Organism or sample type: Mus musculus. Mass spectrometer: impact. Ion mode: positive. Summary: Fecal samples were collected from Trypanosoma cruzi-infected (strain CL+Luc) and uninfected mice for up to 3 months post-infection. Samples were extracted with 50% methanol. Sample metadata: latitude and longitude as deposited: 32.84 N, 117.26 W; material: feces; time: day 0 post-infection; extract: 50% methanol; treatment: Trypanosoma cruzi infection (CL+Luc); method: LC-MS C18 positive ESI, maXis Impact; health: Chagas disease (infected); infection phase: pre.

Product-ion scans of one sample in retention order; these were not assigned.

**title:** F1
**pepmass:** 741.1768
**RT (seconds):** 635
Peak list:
741.170/100.0; 739.500/1.6; 737.503/1.5; 738.507/1.1; 117.096/1.0; 692.475/1.0;
700.712/0.9; 505.332/0.8; 475.311/0.8; 468.310/0.8; 446.291/0.8; 439.281/0.7;
447.297/0.7; 175.137/0.7; 99.083/0.7; 446.786/0.7; 361.222/0.7; 723.478/0.7;
721.482/0.7; 491.320/0.6; 563.381/0.6; 692.797/0.6; 533.848/0.6; 721.819/0.6;
519.328/0.6; 419.265/0.6; 738.848/0.6; 548.863/0.6; 739.251/0.6

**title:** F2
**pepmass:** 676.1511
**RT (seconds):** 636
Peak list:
673.713/100.0; 673.451/81.7; 673.955/80.4; 389.254/71.7; 409.272/67.8; 447.295/61.4;
674.217/55.0; 621.419/52.3; 673.123/51.4; 505.335/50.6; 563.377/48.9; 467.309/40.2;
672.779/39.3; 453.298/38.1; 477.305/36.1; 117.096/35.9; 482.821/35.3; 540.351/35.0;
511.336/34.6

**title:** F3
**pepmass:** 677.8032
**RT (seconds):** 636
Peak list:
677.796/100.0; 675.196/1.5; 675.452/1.3; 674.940/0.9; 453.296/0.9; 505.340/0.8;
651.425/0.7; 467.311/0.7; 482.313/0.7; 424.275/0.7; 621.419/0.7; 563.384/0.7;
380.246/0.6; 117.095/0.6; 447.293/0.6; 511.335/0.6; 593.387/0.6; 395.259/0.5;
389.252/0.5; 351.228/0.5; 366.233/0.5

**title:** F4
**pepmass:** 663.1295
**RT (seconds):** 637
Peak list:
663.121/100.0; 117.094/1.9; 108.091/1.8; 661.474/1.7; 447.293/1.7; 505.338/1.4;
389.248/1.4; 563.379/1.4; 467.310/1.4; 621.422/1.3; 433.281/1.3; 375.233/1.1;
660.436/1.1; 489.323/1.1; 175.137/1.0; 99.085/1.0; 607.404/1.0; 157.125/0.9;
431.280/0.9; 233.177/0.8; 431.779/0.8

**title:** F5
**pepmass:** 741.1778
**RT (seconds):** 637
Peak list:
741.169/100.0; 737.509/1.3; 739.500/1.3; 447.297/1.1; 738.516/0.9; 692.135/0.8;
461.292/0.8; 409.269/0.8; 99.085/0.7; 482.315/0.7; 700.708/0.7; 505.335/0.7;
433.282/0.6; 186.128/0.6; 739.011/0.6; 722.979/0.6; 133.089/0.6; 157.123/0.6;
380.248/0.6; 700.453/0.6; 679.455/0.6; 403.249/0.6; 490.323/0.6; 432.279/0.6;
504.327/0.6; 117.095/0.5; 313.203/0.5; 233.179/0.5; 548.360/0.5

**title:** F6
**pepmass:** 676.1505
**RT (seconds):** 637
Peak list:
673.711/100.0; 447.295/67.3; 505.339/55.8; 409.270/48.2; 117.096/42.4; 673.451/42.4;
395.260/42.0; 673.956/42.0; 389.254/40.2; 438.288/38.5; 563.370/35.2; 540.361/34.4;
621.423/33.4; 651.433/32.3; 511.339/32.2; 419.266/32.1; 672.795/31.2; 673.124/30.8;
424.273/30.5; 371.246/30.3; 482.319/29.9; 525.352/28.7

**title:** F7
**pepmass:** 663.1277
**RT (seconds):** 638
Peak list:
663.121/100.0; 447.291/1.4; 505.342/1.0; 389.255/1.0; 438.293/1.0; 563.375/0.9;
380.249/0.9; 175.137/0.8; 402.258/0.8; 87.049/0.8; 518.349/0.8; 661.476/0.7;
117.095/0.6; 433.285/0.6; 108.090/0.6; 460.301/0.6; 431.282/0.6; 351.225/0.6;
375.238/0.6; 489.326/0.6; 157.125/0.6; 549.360/0.5; 621.428/0.5; 409.273/0.5

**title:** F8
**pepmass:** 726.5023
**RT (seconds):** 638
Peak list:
726.494/100.0; 724.245/1.7; 677.799/1.3; 99.087/1.3; 563.378/1.2; 677.462/1.2;
706.814/1.2; 723.487/1.1; 722.985/1.0; 711.470/1.0; 689.710/0.9; 419.265/0.9;
710.729/0.9; 389.253/0.9; 361.220/0.9; 157.125/0.8; 447.296/0.8; 724.491/0.8;
177.114/0.8; 453.295/0.7; 723.829/0.7; 709.481/0.7; 175.136/0.7; 505.339/0.7;
388.255/0.7; 424.276/0.7; 721.830/0.7; 81.037/0.7; 366.234/0.6; 410.259/0.6;
621.422/0.6; 468.298/0.6

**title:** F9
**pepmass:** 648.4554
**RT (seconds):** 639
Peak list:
621.413/100.0; 447.297/87.1; 629.097/86.5; 389.254/77.9; 175.137/75.3; 115.080/67.6;
117.097/65.4; 438.289/64.4; 108.090/61.8; 409.275/59.9; 505.333/58.6; 233.179/55.1;
631.167/49.7; 563.378/48.1; 380.758/47.7; 628.770/47.7; 87.049/45.8; 157.106/45.8;
525.844/45.2; 645.429/43.2

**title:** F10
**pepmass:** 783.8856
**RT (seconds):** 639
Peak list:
783.877/100.0; 726.161/16.1; 726.496/14.8; 726.826/9.2; 727.164/6.3; 438.292/3.9;
409.265/3.2; 554.373/2.5; 583.397/2.3; 496.330/2.3; 467.311/2.3; 727.497/1.9;
525.353/1.9; 679.459/1.9; 467.816/1.8; 740.831/1.8; 737.507/1.7; 741.173/1.6;
117.096/1.6; 380.252/1.5; 215.151/1.5; 447.297/1.5; 641.436/1.4; 99.086/1.4;
438.796/1.3; 525.857/1.3; 496.840/1.3; 313.200/1.2; 741.503/1.2; 612.411/1.2;
725.825/1.2; 175.136/1.1; 505.329/1.1; 755.845/1.1; 157.112/1.1; 409.772/1.1

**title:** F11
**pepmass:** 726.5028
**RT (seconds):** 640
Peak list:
726.496/100.0; 724.993/1.3; 117.095/1.0; 468.307/0.9; 505.334/0.8; 711.487/0.8;
724.506/0.8; 99.086/0.7; 447.297/0.7; 497.323/0.6; 409.273/0.6; 711.821/0.6;
475.318/0.6; 467.311/0.6; 186.131/0.6; 710.487/0.6; 563.380/0.6; 526.347/0.6;
175.139/0.5; 507.323/0.5; 724.819/0.5; 449.285/0.5; 389.252/0.5

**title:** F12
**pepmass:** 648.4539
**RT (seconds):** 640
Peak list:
648.447/100.0; 117.095/2.4; 447.304/2.0; 505.339/1.9; 389.256/1.7; 409.271/1.7;
438.290/1.2; 563.377/1.2; 157.129/1.2; 409.774/1.1; 371.246/1.1; 380.247/1.0;
313.200/1.0; 351.230/1.0; 467.817/1.0; 467.315/1.0; 621.429/0.9; 629.098/0.9;
233.179/0.9; 331.216/0.9; 525.355/0.9; 628.766/0.8; 99.086/0.8; 157.109/0.8

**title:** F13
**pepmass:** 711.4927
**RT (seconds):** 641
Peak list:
711.486/100.0; 709.986/5.6; 117.096/1.7; 663.124/1.6; 692.472/1.4; 708.819/1.3;
389.253/1.2; 446.287/1.2; 709.482/1.1; 708.160/1.1; 175.138/1.1; 707.822/1.0;
679.476/1.0; 409.271/0.9; 453.294/0.9; 504.335/0.9; 709.755/0.9; 692.137/0.9;
417.279/0.9; 87.049/0.9; 233.178/0.9; 447.295/0.8; 692.811/0.8

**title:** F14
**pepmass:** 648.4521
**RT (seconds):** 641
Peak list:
648.446/100.0; 447.293/1.9; 563.377/1.6; 389.253/1.5; 505.335/1.5; 409.272/1.4;
467.312/1.2; 438.798/1.0; 621.417/0.9; 438.290/0.9; 117.096/0.9; 175.137/0.8;
380.254/0.8; 467.814/0.8; 331.210/0.8; 645.686/0.7; 525.358/0.6; 108.093/0.6;
390.257/0.6; 506.340/0.6; 115.079/0.5; 233.180/0.5

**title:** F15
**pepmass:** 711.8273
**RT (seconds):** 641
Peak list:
711.820/100.0; 710.234/4.6; 709.985/4.1; 679.466/1.1; 438.292/1.1; 709.475/1.1;
692.134/1.0; 157.127/1.0; 621.419/1.0; 663.125/1.0; 389.254/0.9; 117.094/0.9;
511.336/0.9; 388.245/0.8; 447.294/0.8; 667.944/0.8; 504.835/0.8; 662.782/0.7;
175.134/0.7; 504.331/0.7; 663.458/0.7; 505.329/0.7; 419.265/0.7; 402.262/0.7;
692.469/0.6; 563.373/0.6; 395.256/0.6

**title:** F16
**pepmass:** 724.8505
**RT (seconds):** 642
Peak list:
721.485/100.0; 721.153/66.6; 721.820/59.8; 722.153/35.3; 721.738/21.6; 505.336/21.5;
721.990/21.2; 563.379/18.8; 410.260/16.6; 555.368/16.5; 447.297/14.7; 468.301/14.4;
721.241/14.4; 722.489/14.2; 496.330/13.7; 389.259/13.2; 467.315/13.1; 497.325/12.6;
526.348/12.3; 621.426/12.1; 157.128/11.9; 584.891/11.3; 446.289/11.2; 679.477/11.1;
381.236/10.6; 438.289/10.6; 431.289/10.5; 677.459/10.5; 449.279/10.2

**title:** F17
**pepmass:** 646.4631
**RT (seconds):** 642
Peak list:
447.295/100.0; 643.438/89.1; 389.253/87.1; 621.419/79.7; 496.329/72.7; 643.778/70.5;
467.315/67.0; 644.112/64.5; 186.129/60.6; 438.289/59.9; 409.271/59.7; 563.380/59.3;
505.336/54.9; 117.096/54.3; 175.138/49.3; 380.249/45.9; 351.231/42.3; 467.816/40.6;
496.832/36.0; 313.205/35.1; 525.853/32.1; 525.361/30.6; 331.210/30.4; 554.375/30.1;
644.443/27.4

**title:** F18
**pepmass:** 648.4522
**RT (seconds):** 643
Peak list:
648.443/100.0; 447.295/1.4; 505.336/1.3; 621.418/1.2; 645.930/1.2; 645.428/1.2;
389.252/1.2; 563.376/1.1; 645.679/1.1; 438.291/1.1; 409.270/0.9; 117.095/0.9;
496.326/0.8; 380.247/0.7; 467.314/0.7; 646.182/0.6; 371.239/0.6; 313.200/0.6;
525.352/0.6; 554.375/0.5; 175.136/0.5

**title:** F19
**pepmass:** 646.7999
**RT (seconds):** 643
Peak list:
447.295/100.0; 505.336/96.1; 438.289/93.3; 563.375/91.6; 409.267/87.7; 621.420/73.8;
643.773/64.6; 467.309/57.3; 389.250/48.5; 175.138/47.3; 525.855/45.5; 380.245/42.0;
467.813/40.5; 643.434/39.5; 438.789/39.3; 313.201/38.1; 525.355/37.2; 117.095/36.5;
157.107/35.1; 496.335/33.9; 186.128/30.0; 371.242/28.3

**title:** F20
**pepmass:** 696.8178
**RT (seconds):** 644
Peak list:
677.463/100.0; 678.693/83.2; 678.454/70.6; 677.795/65.7; 679.206/64.9; 677.706/52.5;
677.963/50.4; 693.136/49.1; 679.452/48.5; 678.944/48.1; 511.330/46.4; 695.236/43.6;
117.096/42.8; 678.126/41.7; 438.288/41.1; 447.293/38.1; 693.812/38.1; 535.343/37.0;
648.778/36.2; 563.375/35.7; 505.340/35.1; 648.432/35.1; 651.431/34.9; 99.084/34.5

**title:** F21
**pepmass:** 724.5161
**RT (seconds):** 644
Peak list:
721.484/100.0; 721.150/89.8; 721.819/41.0; 720.811/35.9; 722.154/24.2; 721.237/20.3;
721.738/17.4; 526.345/15.3; 679.453/15.0; 447.294/13.8; 505.338/13.2; 722.728/12.2;
722.229/11.8; 381.237/11.7; 722.486/11.4; 439.275/11.2; 117.095/11.1; 410.263/11.0;
391.234/10.9; 409.267/10.8; 497.325/10.7; 175.137/10.6; 563.374/10.1; 525.351/9.7;
721.993/9.5; 389.252/9.4; 526.851/9.0; 496.331/8.9

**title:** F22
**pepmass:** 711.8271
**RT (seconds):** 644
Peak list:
711.818/100.0; 710.231/2.0; 709.980/1.7; 447.295/1.0; 417.266/0.9; 446.289/0.9;
475.306/0.8; 505.336/0.8; 679.455/0.7; 389.248/0.7; 621.418/0.7; 467.310/0.7;
563.378/0.7; 709.485/0.6; 388.248/0.6; 175.136/0.6; 438.293/0.6; 496.332/0.6;
504.332/0.6; 533.344/0.5; 157.126/0.5; 695.457/0.5; 117.095/0.5

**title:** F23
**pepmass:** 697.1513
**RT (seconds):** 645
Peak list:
697.141/100.0; 678.455/1.5; 678.692/1.4; 679.458/1.3; 117.094/1.3; 447.291/1.2;
678.940/1.2; 677.456/1.1; 511.340/1.1; 395.256/1.1; 505.331/1.0; 677.963/1.0;
419.264/1.0; 477.299/1.0; 467.313/0.9; 621.417/0.9; 409.264/0.9; 389.252/0.9;
677.799/0.9; 175.136/0.9; 424.269/0.8; 438.289/0.8; 651.436/0.8; 694.131/0.8;
303.181/0.8; 87.052/0.7

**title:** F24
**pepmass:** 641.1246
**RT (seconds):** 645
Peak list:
438.289/100.0; 409.269/98.8; 467.312/91.7; 380.248/82.2; 447.293/78.4; 496.331/75.8;
351.226/62.0; 389.251/58.9; 117.095/56.8; 525.352/52.1; 438.793/50.9; 496.834/45.3;
467.811/41.7; 505.341/38.5; 157.107/35.6; 175.136/35.4; 563.379/35.4; 313.198/34.2;
186.128/33.3; 554.372/31.7; 371.242/29.3; 331.213/28.5; 545.366/24.5; 525.852/24.0;
409.773/23.6; 583.392/23.2; 380.751/23.1; 621.424/23.0; 448.298/22.4; 233.177/22.2;
429.285/20.2; 342.223/19.7; 400.265/19.6; 466.298/17.6; 639.454/17.5; 554.876/17.4

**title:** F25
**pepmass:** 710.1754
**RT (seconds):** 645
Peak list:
706.810/100.0; 707.145/65.2; 706.476/55.0; 447.294/46.5; 707.477/42.7; 117.095/38.1;
679.461/36.5; 405.248/30.6; 533.348/29.5; 446.286/29.0; 563.378/28.8; 389.250/28.5;
621.417/26.1; 409.275/25.9; 695.454/25.6; 467.307/25.4; 438.291/25.0; 175.137/24.6;
505.332/23.3; 417.264/23.2; 475.308/22.3

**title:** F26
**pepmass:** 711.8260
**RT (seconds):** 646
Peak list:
711.818/100.0; 710.239/2.4; 709.984/1.2; 447.296/1.2; 505.334/0.9; 467.307/0.9;
475.308/0.9; 697.148/0.8; 446.286/0.8; 563.376/0.8; 417.270/0.8; 504.327/0.8;
389.252/0.8; 679.463/0.7; 621.418/0.6; 409.272/0.6; 359.227/0.6; 380.248/0.6;
562.367/0.6; 81.036/0.5; 695.461/0.5; 496.332/0.5; 438.294/0.5; 388.248/0.5;
709.466/0.5; 175.136/0.5

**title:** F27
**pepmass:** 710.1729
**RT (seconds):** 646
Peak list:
706.811/100.0; 707.143/58.2; 706.471/58.1; 707.473/56.5; 447.292/33.9; 679.456/29.0;
475.305/27.2; 117.094/24.3; 417.267/23.5; 446.282/23.2; 467.311/22.9; 438.290/21.2;
388.241/19.8; 463.285/19.8; 409.269/18.5; 621.418/18.4; 380.248/18.3; 175.138/18.2;
591.391/18.1; 504.329/17.7; 389.253/17.6; 504.831/17.3; 563.372/17.3

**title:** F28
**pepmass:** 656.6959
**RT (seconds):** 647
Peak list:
656.687/100.0; 431.278/7.1; 653.769/6.1; 373.242/5.7; 467.314/4.9; 409.272/4.9;
438.290/4.7; 117.094/4.6; 351.225/4.4; 653.436/4.4; 497.322/4.1; 547.359/4.0;
402.267/3.9; 460.309/3.9; 380.251/3.8; 460.802/3.5; 505.340/3.4; 389.253/3.4;
621.408/3.2; 654.432/3.1; 371.243/3.0; 431.783/2.9; 447.301/2.8; 525.350/2.7;
179.124/2.7; 607.403/2.6; 115.080/2.6; 99.085/2.5; 438.794/2.5; 331.212/2.4;
375.242/2.4; 448.296/2.4; 496.829/2.4

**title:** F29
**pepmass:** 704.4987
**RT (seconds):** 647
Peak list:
648.442/100.0; 648.110/57.9; 648.779/55.3; 446.286/31.0; 682.477/28.7; 117.096/27.0;
417.267/25.4; 475.308/24.8; 409.274/24.0; 467.311/23.9; 533.349/23.6; 700.965/23.4;
388.246/22.8; 438.290/22.3; 682.129/20.6; 380.252/19.8; 447.299/19.0; 649.112/19.0;
682.801/19.0; 463.292/17.3; 438.787/17.0; 562.372/16.8; 679.459/16.8; 649.448/16.4;
388.748/15.9; 359.223/15.8; 133.091/15.7; 81.035/15.2; 453.294/15.2; 504.832/15.2;
410.273/15.1; 347.209/14.9; 702.803/14.8; 313.205/14.7; 701.212/14.7; 371.246/14.3

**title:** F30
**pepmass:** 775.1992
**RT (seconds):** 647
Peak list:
775.193/100.0; 409.273/2.5; 697.141/2.5; 525.350/2.0; 496.336/1.8; 467.309/1.8;
712.157/1.7; 554.872/1.6; 696.803/1.5; 438.296/1.5; 175.137/1.5; 711.813/1.5;
454.282/1.4; 771.851/1.4; 117.096/1.3; 726.161/1.3; 417.269/1.3; 438.792/1.2;
467.813/1.2; 583.390/1.2; 583.899/1.1; 453.791/1.1; 711.478/1.1; 409.771/1.0;
115.078/1.0; 533.353/1.0; 157.128/1.0; 371.246/1.0; 380.754/1.0; 389.253/1.0;
447.298/1.0; 771.516/0.9; 380.252/0.9; 726.476/0.9; 767.506/0.9; 772.283/0.9
